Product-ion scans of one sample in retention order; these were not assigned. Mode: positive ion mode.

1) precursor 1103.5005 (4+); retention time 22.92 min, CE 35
mz = [1433.0194,1395.5277,1070.7201,1075.1368,1433.7467,1068.1024,1427.3154,1066.4601,1063.8799,1389.7006,1384.2664,1042.6001,1421.6390,1061.9224,1399.6665,1046.8787,1305.1056,1378.0394,1031.2986,1419.9786,1347.7533,1385.1084,1378.9678,1415.5341,1411.1274,1380.1228,1356.0419,1369.7080,1381.5060,1423.8246,1357.7632,1366.9608,1009.9482,1366.2745,1419.0596,1376.0050]
intensity = [100,53,45,35,33,25,25,20,17,17,10,9,8,8,8,7,7,6,6,5,5,5,5,4,4,4,4,4,4,4,4,4,4,4,4,4]

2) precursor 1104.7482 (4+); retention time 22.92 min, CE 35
mz = [1433.6450,1396.1648,1075.5796,1071.2622,1434.2697,1066.8408,1390.0625,1427.8650,1068.7142,1428.4738,1422.0536,1064.2004,1062.5029,1395.5347,1348.2676,1038.6415,1358.5151,1384.7063,1059.7220,1377.2159,1367.5841,1415.9933,1379.3229,1067.5996,1381.0328,1036.2314,1390.9829,1362.6578,1352.4249,1383.8695,1373.5802,1043.0675,1419.0160,1415.1857,1060.3623,1047.3896]
intensity = [100,43,37,36,33,21,18,13,13,10,9,9,8,7,7,6,5,5,5,4,4,4,4,4,4,4,4,4,3,3,3,3,3,3,3,3]

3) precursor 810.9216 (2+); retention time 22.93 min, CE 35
mz = [736.9514,736.2280,680.0543,1164.4950,788.0880,666.0475,722.3327,1165.5571,1065.4636,793.1077,1221.4734,723.0219,680.9326,1222.4585,994.4009,801.7490,1166.6206,727.5464,793.8979,788.9365,1066.4746,308.2906,555.4080,456.1890,626.2769]
intensity = [100,91,86,31,28,21,20,18,16,15,13,13,12,9,8,6,6,5,5,5,5,4,4,4,3]

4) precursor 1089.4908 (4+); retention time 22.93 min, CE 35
mz = [1414.2062,1376.4796,1056.5743,1060.9766,1408.2634,1053.9253,1364.7346,1360.0111,1370.3134,1049.6060,1028.0664,1045.2153,1359.1400,1361.5527,1409.1781,1371.0521,1052.4487,1342.5846,1402.8043,1324.4136,1400.7753,1025.3467,1333.6052,1024.4026,1374.5721,1043.8545,1043.0262,1003.0947,1051.4412,1380.4530,1032.8795,1057.2756,1418.7994,1271.9268,1328.9255,1365.7909]
intensity = [100,53,39,22,19,18,18,13,11,9,9,8,8,7,7,7,7,7,7,5,4,4,4,4,4,4,4,4,4,4,4,4,3,3,3,3]

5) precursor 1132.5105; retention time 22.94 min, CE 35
mz = [1103.5881,1099.0923,1092.2362,1094.8237,1096.8040,1071.0784,1068.2480,1066.2595,1090.0752,1086.1044,1095.9189,1069.7284,1075.6335,1109.0751,1064.5200,1070.3676,1036.4363,1020.8906,1057.2731,1078.1064,1083.8274,1090.8611,1042.7561,1056.1240,1063.5046,1008.7854,1027.3019,1047.2009,1058.8749,1107.0332,1099.7148,1105.4022,1048.8479,1061.3976,990.7468,1071.7758]
intensity = [100,93,46,46,33,21,20,15,14,13,12,12,11,10,10,9,9,9,8,8,8,7,7,7,7,6,6,6,6,6,5,5,5,5,4,4]

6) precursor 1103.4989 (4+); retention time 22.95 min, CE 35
mz = [1433.0819,1075.1760,1395.5422,1070.7828,1427.4214,1389.6815,1066.3027,1068.1270,1063.8055,1062.2363,1433.8126,1030.9463,1042.6331,1348.2887,1373.0975,1383.5193,1414.7872,1421.4547,1378.2028,1088.1941,1046.6677,1361.4763,1054.8298,1057.9497,1035.6167,1417.6521,1394.4336,1355.4989,1029.4146,1310.5518,1428.4175,1339.3804,1423.6334,1362.2792,1356.3073,1329.8198]
intensity = [100,47,42,41,33,24,21,15,14,11,8,7,7,6,6,6,6,6,6,6,5,5,5,5,5,4,4,4,4,4,3,3,3,3,3,3]

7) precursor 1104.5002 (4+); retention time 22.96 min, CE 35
mz = [1433.6400,1395.9136,1427.8606,1075.3459,1066.9434,1390.2775,1071.0442,1064.2777,1422.1740,1071.7451,1068.5046,1038.6229,1378.6769,1060.4272,1076.1333,1042.8950,1381.3291,1384.7454,1047.3143,1059.6647,1416.5482,1066.3247,1310.0953,1342.9404,1358.2690,1386.3807,1034.4608,1375.8076,1055.6731,1028.8435,1062.2100,1388.8323,1379.5947,1352.2944,1345.9572,1376.7118]
intensity = [100,44,30,26,24,20,19,17,11,10,10,9,9,8,8,7,6,6,6,5,4,4,4,4,4,4,4,4,4,4,3,3,3,3,3,3]

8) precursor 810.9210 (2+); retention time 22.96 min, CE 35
mz = [736.5516,679.8228,680.4708,788.0449,1164.4866,666.1024,737.3947,1165.5305,722.4285,1065.5165,793.0203,1221.4565,723.0753,1222.5610,727.7134,994.4387,793.8808,1066.6689,788.9552]
intensity = [100,31,23,16,15,13,12,10,9,9,8,7,6,5,5,4,4,4,3]

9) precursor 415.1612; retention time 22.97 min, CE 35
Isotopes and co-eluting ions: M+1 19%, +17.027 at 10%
mz = [273.2632,379.0325,398.3120,404.2956,253.2617,372.3650,254.2371,315.2198,383.0296,239.1255,159.1614,347.2072,255.2694,332.8693,386.2133,242.1477,256.2344,393.8716,316.0446,390.3122,210.1146,359.1200,188.0620,290.1877,357.1876,178.1672,301.2242,275.1830,336.7615,324.9736,384.3697,228.2290,180.2158,355.1870,380.3089,271.1372]
intensity = [100,67,65,56,47,44,42,42,40,37,33,32,32,27,27,27,26,25,21,18,18,17,17,16,15,14,13,13,12,12,11,11,10,10,9,9]

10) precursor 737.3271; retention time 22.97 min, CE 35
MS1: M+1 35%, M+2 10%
mz = [666.3166,722.9088,680.6513,617.3431,537.4994,639.3776,573.0267,719.3178,591.3119,283.2708,582.8692,557.4387,618.4839,465.3547,683.2175,466.4413,413.2511,713.9709,693.7878,487.4209,486.2288,599.2420,377.1624,236.0049,483.2897,693.1522,492.3603,455.6718,233.0935,575.4971,607.1205,649.9042,518.1930,432.1432,453.5037,631.5538]
intensity = [100,99,90,51,49,40,40,38,35,33,33,32,30,28,26,25,21,20,20,18,16,15,14,14,14,14,14,13,13,12,12,11,11,11,10,10]

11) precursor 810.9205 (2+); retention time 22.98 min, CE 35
mz = [736.5439,679.8129,680.4398,1164.5232,722.6008,666.0791,737.4139,788.5845,787.8314,1065.4775,792.9725,1221.5825,1165.4789,793.8414,1222.6150,994.4522,727.7093,995.4543]
intensity = [100,31,29,19,15,14,14,12,10,8,7,6,6,5,5,4,4,3]

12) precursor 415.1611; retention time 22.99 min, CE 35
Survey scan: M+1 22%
mz = [396.3188,397.3306,406.6625,398.1941,273.3069,369.1676,240.1915,251.0583,387.2202,256.3146,407.3021,254.7234,253.1734,145.1904,203.2388,303.1025,399.4371,146.9581,365.7471,370.8888,327.0597,379.7537,383.3312,405.4818,343.3594,324.3660,249.0369,386.3491,226.1630,270.9841,295.2824,400.2702,326.2740,355.2261,302.1996,213.2681]
intensity = [100,92,54,39,34,30,27,26,25,25,24,21,20,17,17,16,14,14,13,13,13,12,12,12,11,10,9,8,7,7,7,6,6,5,5,5]

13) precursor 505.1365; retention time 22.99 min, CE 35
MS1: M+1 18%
mz = [179.1259,165.0972,487.0719,343.1185,468.9807,189.1678,451.0953,273.0983,342.3090,367.0579,231.1340,291.1583]
intensity = [100,64,49,36,36,10,9,7,7,4,4,3]

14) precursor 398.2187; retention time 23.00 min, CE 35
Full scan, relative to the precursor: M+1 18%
mz = [367.4218,236.1874,237.0607,355.2447,238.8532,380.4332,335.2063,308.7092,363.0139,372.2970,285.3532,324.2632,368.1083,322.0642,383.3623,319.8293,219.2311,384.3053,353.9430,323.3933,352.0933,369.1761,389.1155,307.0781,266.3306,343.0839,121.0266,343.7968,115.0539,295.3296,246.1865,204.0468]
intensity = [100,91,69,66,64,58,51,42,41,40,38,37,31,31,28,28,26,26,24,23,21,20,20,15,15,14,11,10,10,7,7,6]

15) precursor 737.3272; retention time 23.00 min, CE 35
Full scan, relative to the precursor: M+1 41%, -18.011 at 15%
mz = [591.3663,718.7543,719.6587,680.1604,664.0157,720.5507,680.8788,521.4879,557.2095,641.6713,560.3602,666.3386,575.4450,660.4136,617.5692,553.8615,723.2608,706.7885,377.0269,687.6151,666.9598,479.4487,567.0886,709.2934,580.1380,592.5627,573.2505,504.4073,471.0021,406.8248,693.3163,497.2635,361.3121,548.6812,705.1384,600.3143]
intensity = [100,82,80,66,51,50,50,48,46,40,40,35,30,29,27,27,27,26,24,23,20,20,18,18,17,17,17,16,16,15,14,14,13,13,13,12]

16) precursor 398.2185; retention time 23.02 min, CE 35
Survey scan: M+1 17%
mz = [366.2741,370.2007,380.2601,356.1132,236.1985,348.9016,317.9311,287.2186,321.9857,389.3758,381.2957,321.1551,368.2326,262.1071,343.8996,223.0685,339.1080,165.1064,156.9561,218.1053,356.8588,338.2615,370.8782]
intensity = [100,37,37,32,29,25,23,16,16,15,14,14,12,12,11,9,9,6,6,5,4,4,3]

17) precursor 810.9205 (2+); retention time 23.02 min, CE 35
mz = [736.5356,680.0225,788.1412,1164.4663,665.9948,722.6366,737.4820,1165.4542,793.1689,1221.5840,1065.4058,1222.5247,794.0026,727.5984,788.9313,680.8947,1066.4568,994.3997,801.6754,1166.5289]
intensity = [100,44,20,17,16,13,12,10,9,8,7,5,5,5,5,4,4,4,3,3]

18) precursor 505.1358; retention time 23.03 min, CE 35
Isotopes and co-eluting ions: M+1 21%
mz = [179.0770,165.1814,487.0869,469.0427,343.1652,189.1807,450.9558,273.1184,366.6616,231.2491,291.2523]
intensity = [100,66,52,40,33,14,9,8,5,5,4]

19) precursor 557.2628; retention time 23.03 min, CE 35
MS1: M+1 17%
mz = [539.0947,395.0809,513.8714,376.9595,233.1236,472.2576,545.0719,540.1604,545.9235,544.1193,505.0895,512.7027,502.0601,455.3861,187.1363,526.6524,405.2331,510.1053,535.2350,541.3532,309.2589,535.9770,396.2656,410.3848,251.0464,520.5661,497.2830,419.3608,359.3173,509.1373,503.3026,457.7220,436.9533,514.8537,291.3409,486.0440]
intensity = [100,64,56,44,37,27,26,26,22,17,15,14,13,13,13,11,11,11,11,10,10,10,10,9,9,8,8,8,8,8,8,7,7,7,6,6]

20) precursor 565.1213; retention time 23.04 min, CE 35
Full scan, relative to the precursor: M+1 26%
mz = [317.0804]
intensity = [100]

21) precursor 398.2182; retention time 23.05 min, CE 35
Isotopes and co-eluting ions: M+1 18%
mz = [366.3411,380.1630,300.0744,367.3399,120.9353,298.1180,384.0362,263.9824,145.1389,298.7686,278.2056,235.1315,265.9637,354.3680,349.1593,248.0639,341.0370,380.9169,310.9846,312.8669,213.0388,337.6727,351.4351]
intensity = [100,79,42,38,24,21,20,18,16,15,14,13,13,12,12,11,11,9,8,7,7,6,6]

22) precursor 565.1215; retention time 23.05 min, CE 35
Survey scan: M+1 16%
mz = [317.0704]
intensity = [100]

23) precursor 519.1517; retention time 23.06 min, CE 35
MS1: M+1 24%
mz = [501.2354,179.1611,483.0885,500.5664,357.0823,203.1966,458.4999,509.8866,398.8813,287.0897,177.2098,474.9708,489.2987,337.1801,193.1433,416.3304,245.2733,456.9796,502.5681,446.0651,291.2341,438.8768,396.1337,381.3161,348.4081,271.3104,298.9781,339.0627,236.1150,221.1879,460.2736,304.7319,445.3806,395.2602,423.2958,387.1279]
intensity = [100,95,36,34,21,20,17,15,15,12,11,9,8,8,8,8,7,7,7,6,6,6,6,5,5,5,5,5,4,4,4,4,4,4,4,4]

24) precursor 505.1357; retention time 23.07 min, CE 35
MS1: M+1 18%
mz = [179.0276,165.0167,487.1242,468.9567,343.1472,189.0894,273.1183,451.1189,291.0352,409.2487,455.2457]
intensity = [100,73,50,32,22,7,7,6,5,4,3]

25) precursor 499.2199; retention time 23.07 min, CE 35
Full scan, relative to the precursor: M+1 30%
mz = [480.9712,453.1866,481.6666,319.2517,452.2187,463.0774,454.9954,233.2220,436.2627,371.9871,328.9904,435.0412,403.4658,482.6824,438.9079,409.0902,337.9124,395.7460,361.8983,471.1007,268.1971,428.7949,454.2354,384.1313,300.1291,375.3842,232.1814,340.1436,351.9639,212.8483,277.0803,320.9773,385.1425,477.3011,186.8287,442.1703]
intensity = [100,35,31,29,24,24,18,17,17,16,16,15,12,11,10,9,9,9,8,8,7,7,7,7,6,6,6,5,5,4,4,4,4,4,4,4]

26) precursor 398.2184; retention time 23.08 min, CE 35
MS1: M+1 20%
mz = [388.9792,380.3957,381.3690,228.2620,308.3657,366.2773,357.2285,281.7072,227.1629,383.3568,233.2570,231.2004,223.7710,349.3030,302.1981,367.1434,371.7176,353.3254,321.9752,309.0125,367.9210]
intensity = [100,58,57,31,28,24,24,23,18,17,15,14,13,13,12,10,9,8,6,6,6]

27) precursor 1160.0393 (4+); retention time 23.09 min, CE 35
mz = [1471.7079,1470.9575,1508.6268,1131.4921,1132.1244,1464.9528,1433.4918,1502.7010,1432.8611,1414.8027,1459.4495,1466.0435,1497.2944,1127.1904,1083.3965,1376.4460,1455.8734,1503.7715,1116.6162,1124.7719,1340.2844,1127.7924,1123.1477,1453.0710,1098.7041,1452.2537,1103.5073,1509.4808,1109.6473,1393.5033,1395.5927,1416.5861,1463.9303,1428.0160,1427.1066,1084.8954]
intensity = [100,88,83,35,31,27,26,21,19,19,18,15,15,13,13,12,12,11,10,10,8,8,8,7,7,7,7,6,6,6,6,6,6,5,5,5]

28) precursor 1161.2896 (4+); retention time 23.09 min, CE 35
mz = [1472.1342,1509.2024,1132.1637,1471.2179,1433.5747,1125.1453,1465.6761,1503.3615,1128.0851,1510.0022,1104.0886,1427.7628,1415.1545,1460.0112,1099.8252,1466.3679,1127.4476,1120.8879,1123.2788,1133.0078,1396.0072,1416.1659,1390.2681,1067.1171,1118.4995,1454.3000,1434.4125,1504.3959,1453.2572,1113.8868,1442.6252]
intensity = [100,62,33,28,26,19,17,15,13,11,11,9,9,8,7,7,7,7,6,6,5,5,4,4,4,4,4,4,4,3,3]

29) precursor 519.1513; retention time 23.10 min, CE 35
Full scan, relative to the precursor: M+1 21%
mz = [501.2330,179.0689,483.0031,465.1142,339.2700,510.3753,357.1525,429.2873,337.3158,507.0101,159.1859,473.0452,295.0895,251.2902,459.2635,287.1830,437.0458,390.1624,369.3408,484.2116,402.1617,193.1059,386.2848,458.1626,306.1589,471.1028,221.1199,274.9769,356.2037,460.7315,475.1609,344.3029,304.3569,281.0870,398.2120,455.3561]
intensity = [100,45,29,20,19,17,16,15,13,11,10,9,9,9,8,7,7,7,7,6,6,6,6,5,5,5,5,5,5,5,4,4,4,4,4,4]

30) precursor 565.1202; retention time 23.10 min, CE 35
mz = [317.0814,547.1242]
intensity = [100,3]

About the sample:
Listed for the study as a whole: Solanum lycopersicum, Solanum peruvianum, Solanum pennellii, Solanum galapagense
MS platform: LTQ-FT (Thermo Fisher Scientific)
Run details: organism: Solanum habrochaites; tissue: fruit; cultivar: LA1777
Project: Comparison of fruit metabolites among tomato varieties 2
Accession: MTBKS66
